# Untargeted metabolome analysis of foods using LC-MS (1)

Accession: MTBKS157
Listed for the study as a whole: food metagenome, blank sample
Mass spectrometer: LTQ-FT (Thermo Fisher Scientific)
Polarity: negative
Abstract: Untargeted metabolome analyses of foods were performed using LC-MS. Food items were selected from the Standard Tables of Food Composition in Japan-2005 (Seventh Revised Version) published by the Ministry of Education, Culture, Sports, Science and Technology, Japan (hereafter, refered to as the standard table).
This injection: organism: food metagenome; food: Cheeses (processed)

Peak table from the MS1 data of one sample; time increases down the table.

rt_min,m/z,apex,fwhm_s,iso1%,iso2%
88.67,564.331,5.4e4,52,25,-
89.15,785.517,3.7e4,1025,-,-
89.67,768.555,1.2e5,859,-,-
89.87,297.244,4.6e4,14,25,-
90.01,716.523,1.4e5,1311,-,-
90.01,739.413,4.8e4,23,31,6
90.06,297.244,7.3e4,25,16,-
90.24,478.294,5.7e4,50,21,3
90.52,297.243,1.3e5,14,16,1
90.52,971.782,3.8e4,33,61,15
90.70,784.513,8.0e4,1100,-,-
90.79,769.558,5.9e4,817,-,-
90.98,721.540,3.3e4,281,-,-
91.40,700.529,5.8e4,795,41,-
91.45,271.228,4.9e4,11,-,-
91.68,271.228,9.1e4,28,14,1
91.68,945.766,5.5e4,28,55,12
92.33,763.561,3.0e4,287,-,-
92.61,321.244,3.2e4,14,18,2
92.89,784.450,3.0e4,11,35,62
93.03,709.506,3.9e4,238,-,-
93.54,784.449,3.1e4,16,40,55
93.68,721.550,9.9e4,432,-,-
93.82,722.554,5.0e4,394,20,3
93.82,659.514,3.4e4,495,-,-
94.15,311.259,4.3e4,20,17,2
94.19,709.506,3.9e4,89,43,-
94.42,784.449,4.6e4,16,39,65
94.42,490.130,2.7e4,16,14,97
94.56,480.971,3.6e4,73,8,-
94.94,299.259,5.5e4,11,-,-
95.17,412.343,4.5e4,26,19,-
95.33,973.796,1.5e5,40,58,-
95.71,784.449,7.4e4,10,32,56
96.45,784.449,1.0e5,28,46,67
96.45,492.127,3.3e4,33,14,30
96.45,490.130,3.3e4,33,-,-
96.59,469.317,3.4e4,25,24,-
97.20,709.506,3.6e4,176,36,-
97.45,784.449,5.3e4,17,48,66
97.45,490.130,2.7e4,17,12,105
97.64,271.228,3.7e4,15,12,-
98.63,784.449,1.6e5,40,48,70
98.63,490.130,4.5e4,40,14,108
99.69,490.130,4.1e4,34,-,-
99.69,492.127,3.9e4,34,-,-
99.69,1078.770,3.1e4,14,62,37
99.74,794.478,2.6e4,14,38,29
99.83,374.270,2.6e4,11,37,-
99.98,374.270,4.7e4,16,20,3
100.02,784.449,1.2e5,11,48,70
100.02,1078.770,2.5e4,11,78,41
100.07,299.259,6.1e4,13,19,-
100.11,265.148,3.4e4,52,12,5
100.20,340.286,6.3e4,15,16,-
100.37,709.506,7.6e4,39,37,27
100.45,728.524,1.3e5,122,43,-
100.54,471.333,6.3e4,16,22,-
100.63,670.592,2.8e4,44,-,-
100.67,711.522,2.6e4,41,-,-
100.71,443.243,4.1e4,39,15,34
100.80,315.254,3.2e4,18,-,-
100.80,407.266,2.9e4,52,-,-
100.92,366.302,2.8e4,17,22,-
100.96,299.259,8.9e4,19,15,-
101.00,453.271,8.7e4,19,14,5
101.00,407.266,7.2e4,19,15,5
101.04,297.244,1.2e5,19,14,-
101.04,311.169,3.2e4,37,13,-
101.04,530.968,2.9e4,58,11,-
101.08,723.527,2.6e4,22,-,-
101.29,709.507,3.9e4,21,39,27
101.47,471.333,9.0e4,20,22,-
101.59,253.254,6.3e4,15,16,-
101.59,297.244,3.8e4,20,-,-
101.63,315.254,1.0e5,18,15,1
101.63,723.528,3.7e4,28,50,13
102.10,670.592,5.1e4,36,38,25
102.15,443.243,8.4e4,41,16,36
102.24,299.259,1.2e5,13,-,-
102.32,465.305,5.3e4,56,25,4
102.32,311.169,2.6e4,21,-,-
102.37,453.271,1.1e5,76,16,5
102.37,407.266,9.6e4,76,18,2
102.57,707.533,7.6e4,31,37,-
102.62,661.545,3.0e4,28,33,-
102.70,784.450,2.7e4,18,39,60
102.88,473.349,3.8e4,16,22,-
103.36,443.243,1.3e5,67,17,41
103.63,402.302,6.7e4,16,22,-
103.77,671.596,3.8e4,103,-,-
103.82,672.590,2.6e4,103,41,-
103.95,368.317,1.0e5,16,21,2
104.04,428.318,6.0e4,16,23,-
104.04,677.551,5.7e4,103,38,32
104.09,573.325,3.2e4,121,-,-
104.13,670.593,8.6e4,116,-,-
104.41,394.333,7.9e4,16,24,3
104.54,684.609,3.4e4,93,-,-
104.86,327.254,1.2e5,15,18,2
104.86,453.271,5.6e4,21,18,7
104.86,407.266,4.9e4,21,14,5
104.86,519.337,3.0e4,23,19,11
104.90,694.637,5.1e4,23,-,-
104.94,687.579,9.7e4,23,-,-
104.94,311.169,3.0e4,15,16,-
105.13,804.394,5.0e4,10,45,12
105.17,626.740,5.8e4,13,10,7
105.17,334.879,3.6e4,10,-,-
105.17,480.810,3.5e4,13,5,6
105.20,482.789,8.0e4,16,5,4
105.20,628.719,6.2e4,16,10,5
105.20,326.830,3.0e4,9,-,-
105.20,190.928,2.7e4,17,-,-
